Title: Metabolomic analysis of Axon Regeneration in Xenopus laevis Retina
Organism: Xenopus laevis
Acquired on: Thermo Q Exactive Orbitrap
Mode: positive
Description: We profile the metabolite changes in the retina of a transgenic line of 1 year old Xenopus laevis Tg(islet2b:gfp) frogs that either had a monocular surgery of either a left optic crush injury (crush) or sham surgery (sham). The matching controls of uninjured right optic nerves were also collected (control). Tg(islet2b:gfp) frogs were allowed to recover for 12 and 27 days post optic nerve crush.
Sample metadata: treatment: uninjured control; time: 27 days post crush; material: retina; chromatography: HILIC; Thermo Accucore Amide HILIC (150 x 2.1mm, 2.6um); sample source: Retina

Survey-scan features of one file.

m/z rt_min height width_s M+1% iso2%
586.451 1.70 2.9e5 6 - -
659.351 1.70 2.7e5 7 - -
454.372 1.70 2.7e5 6 - -
625.390 1.70 2.7e5 6 - -
484.383 1.70 2.6e5 6 - -
203.175 1.70 2.6e5 5 - -
608.383 1.70 2.6e5 6 - -
525.287 1.70 2.4e5 6 - -
389.250 1.70 2.4e5 5 - -
600.466 1.70 2.3e5 6 - -
443.333 1.70 2.1e5 6 - -
416.284 1.70 1.9e5 6 - -
796.539 1.70 1.8e5 5 - -
424.362 1.70 1.8e5 6 - -
133.076 1.79 2.1e6 4 - -
240.180 1.79 1.8e6 3 - -
198.097 1.79 1.4e6 3 - -
195.122 1.79 1.1e6 3 - -
208.118 1.79 1.0e6 4 - -
215.125 1.79 9.8e5 4 - -
220.090 1.79 8.3e5 4 - -
296.242 1.79 7.2e5 4 - -
173.078 1.79 6.7e5 4 - -
251.185 1.79 6.3e5 4 - -
460.268 1.79 5.8e5 3 - -
179.063 1.79 4.7e5 4 - -
173.107 1.79 4.6e5 4 - -
250.201 1.79 4.2e5 5 - -
148.097 1.79 3.6e5 4 - -
708.510 1.79 3.5e5 4 - -
222.170 1.79 3.1e5 4 - -
301.074 1.79 3.0e5 6 - -
280.190 1.79 2.8e5 4 - -
206.102 1.79 2.5e5 12 - -
141.102 1.79 2.5e5 7 - -
210.133 1.79 2.3e5 7 - -
321.220 1.79 2.3e5 12 - -
140.068 1.79 2.2e5 4 - -
252.143 1.79 2.2e5 6 - -
278.232 1.79 2.1e5 6 - -
230.247 1.79 2.1e5 6 - -
117.102 1.79 2.0e5 6 - -
336.310 1.79 1.9e5 7 - -
286.310 1.79 1.8e5 6 - -
82.053 1.79 1.8e5 4 - -
576.409 1.81 2.5e6 4 34 9
337.145 1.81 2.4e6 4 20 -
256.175 1.81 2.3e6 4 14 -
620.435 1.81 2.2e6 4 36 8
566.344 1.81 2.2e6 4 36 29
346.309 1.81 2.1e6 4 25 -
476.305 1.81 2.0e6 4 21 -
273.166 1.81 1.9e6 4 15 -
118.086 1.81 1.8e6 4 - -
654.396 1.81 1.7e6 4 39 29
488.357 1.81 1.7e6 4 26 -
664.461 1.81 1.6e6 4 34 -
139.123 1.81 1.6e6 4 - -
522.318 1.81 1.6e6 4 26 28
349.182 1.81 1.6e6 4 16 -
318.278 1.81 1.5e6 4 21 -
326.377 1.81 1.5e6 4 22 -
228.268 1.81 1.5e6 4 18 -
277.113 1.81 1.4e6 4 18 -
328.232 1.81 1.4e6 4 16 84
520.331 1.81 1.3e6 4 23 -
141.138 1.81 1.3e6 4 - -
698.422 1.81 1.3e6 4 53 26
597.338 1.81 1.2e6 4 38 -
365.156 1.81 1.2e6 4 - -
493.312 1.81 1.2e6 4 21 -
212.149 1.81 1.2e6 4 - -
296.294 1.81 1.1e6 4 20 -
409.182 1.81 1.1e6 4 15 -
196.206 1.81 1.1e6 4 12 -
270.278 1.81 1.1e6 4 16 -
393.208 1.81 1.1e6 4 - -
444.331 1.81 1.0e6 4 32 -
641.364 1.81 1.0e6 4 47 -
553.312 1.81 9.9e5 4 27 -
368.424 1.81 9.7e5 4 22 -
132.102 1.81 9.7e5 4 - -
587.273 1.81 9.6e5 4 36 47
631.299 1.81 9.6e5 4 38 46
118.123 1.81 9.4e5 4 - -
321.130 1.81 9.4e5 4 30 -
675.326 1.81 9.3e5 5 35 32
478.292 1.81 9.2e5 4 25 29
314.304 1.81 9.1e5 4 26 -
313.320 1.81 8.9e5 4 25 -
348.325 1.81 8.9e5 4 22 26
130.159 1.81 8.7e5 4 - -
312.289 1.81 8.7e5 4 25 -
483.164 1.81 8.6e5 4 29 -
115.123 1.81 8.5e5 4 - -
331.208 1.81 8.5e5 4 35 -
564.358 1.81 8.3e5 5 25 -
182.190 1.81 8.2e5 4 14 -
421.316 1.81 8.2e5 4 28 -
308.242 1.81 8.1e5 4 15 -
144.982 1.81 7.9e5 4 - -
509.286 1.81 7.9e5 4 34 -
527.273 1.81 7.8e5 4 32 32
372.258 1.81 7.6e5 4 21 -
453.208 1.81 7.6e5 4 - -
708.488 1.81 7.5e5 4 57 -
537.338 1.81 7.5e5 4 40 -
437.235 1.81 7.4e5 4 27 -
742.448 1.81 7.3e5 4 41 21
313.198 1.81 7.1e5 4 - -
285.289 1.81 7.0e5 4 - -
719.351 1.81 7.0e5 4 - -
366.291 1.81 6.9e5 4 26 36
497.235 1.81 6.7e5 4 - -
371.091 1.81 6.6e5 4 28 -
242.284 1.81 6.6e5 4 - -
239.148 1.81 6.6e5 4 - -
277.104 1.81 6.6e5 4 - -
571.299 1.81 6.6e5 4 26 30
472.362 1.81 6.5e5 4 28 -
153.138 1.81 6.3e5 4 - -
483.247 1.81 6.1e5 4 32 27
581.364 1.81 6.1e5 4 25 -
786.475 1.81 6.1e5 4 30 -
285.327 1.81 6.1e5 4 22 -
116.107 1.81 6.0e5 4 - -
127.123 1.81 5.9e5 4 - -
299.305 1.81 5.9e5 4 - -
233.078 1.81 5.7e5 4 - -
482.404 1.81 5.7e5 4 - -
440.409 1.81 5.7e5 4 24 -
330.315 1.81 5.5e5 4 - -
338.260 1.81 5.5e5 4 - -
302.284 1.81 5.4e5 4 - -
203.175 1.81 5.3e5 4 - -
114.128 1.81 5.1e5 4 - -
132.003 1.81 5.0e5 4 - -
449.286 1.81 5.0e5 4 - -
195.149 1.81 5.0e5 4 - -
268.211 1.81 5.0e5 4 - -
91.054 1.81 4.9e5 4 - -
506.323 1.81 4.8e5 4 - -
270.315 1.81 4.8e5 4 - -
526.430 1.81 4.8e5 4 43 -
258.278 1.81 4.8e5 4 - -
158.154 1.81 4.7e5 4 - -
271.274 1.81 4.7e5 4 - -
449.347 1.81 4.6e5 4 - -
394.352 1.81 4.6e5 4 - -
312.362 1.81 4.6e5 4 - -
374.341 1.81 4.5e5 4 30 -
438.378 1.81 4.5e5 4 - -
71.082 1.81 4.4e5 4 - -
393.285 1.81 4.3e5 4 - -
416.284 1.81 4.3e5 4 - -
387.086 1.81 4.3e5 4 - -
254.284 1.81 4.3e5 4 - -
570.456 1.81 4.2e5 4 35 -
342.101 1.81 4.1e5 4 - -
454.373 1.81 4.1e5 4 - -
428.336 1.81 4.0e5 4 - -
424.362 1.81 3.9e5 4 - -
434.266 1.81 3.9e5 4 - -
228.232 1.81 3.9e5 4 - -
155.144 1.81 3.9e5 4 - -
465.260 1.81 3.8e5 6 - -
752.514 1.81 3.8e5 4 55 -
405.052 1.81 3.8e5 5 - -
410.346 1.81 3.8e5 4 - -
462.297 1.81 3.8e5 4 33 -
400.305 1.81 3.8e5 4 - -
342.336 1.81 3.7e5 6 - -
541.261 1.81 3.7e5 4 - -
462.241 1.81 3.7e5 4 - -
280.299 1.81 3.6e5 5 - -
468.388 1.81 3.6e5 4 - -
499.221 1.81 3.6e5 4 - -
255.156 1.81 3.6e5 4 - -
119.118 1.81 3.6e5 4 - -
405.260 1.81 3.6e5 4 - -
326.253 1.81 3.5e5 4 - -
763.378 1.81 3.5e5 6 - -
516.388 1.81 3.5e5 4 - -
139.050 1.81 3.5e5 4 - -
625.391 1.81 3.4e5 4 59 -
550.349 1.81 3.4e5 4 - -
336.273 1.81 3.4e5 4 - -
439.221 1.81 3.3e5 5 - -
144.138 1.81 3.3e5 6 - -
608.383 1.81 3.3e5 4 - -
146.980 1.81 3.2e5 5 - -
495.089 1.81 3.2e5 4 - -
172.169 1.81 3.2e5 4 - -
126.128 1.81 3.2e5 6 - -
560.414 1.81 3.1e5 5 - -
443.333 1.81 3.1e5 4 - -
487.359 1.81 3.1e5 7 - -
277.077 1.81 3.1e5 4 - -
160.133 1.81 2.9e5 4 - -
272.294 1.81 2.8e5 4 - -
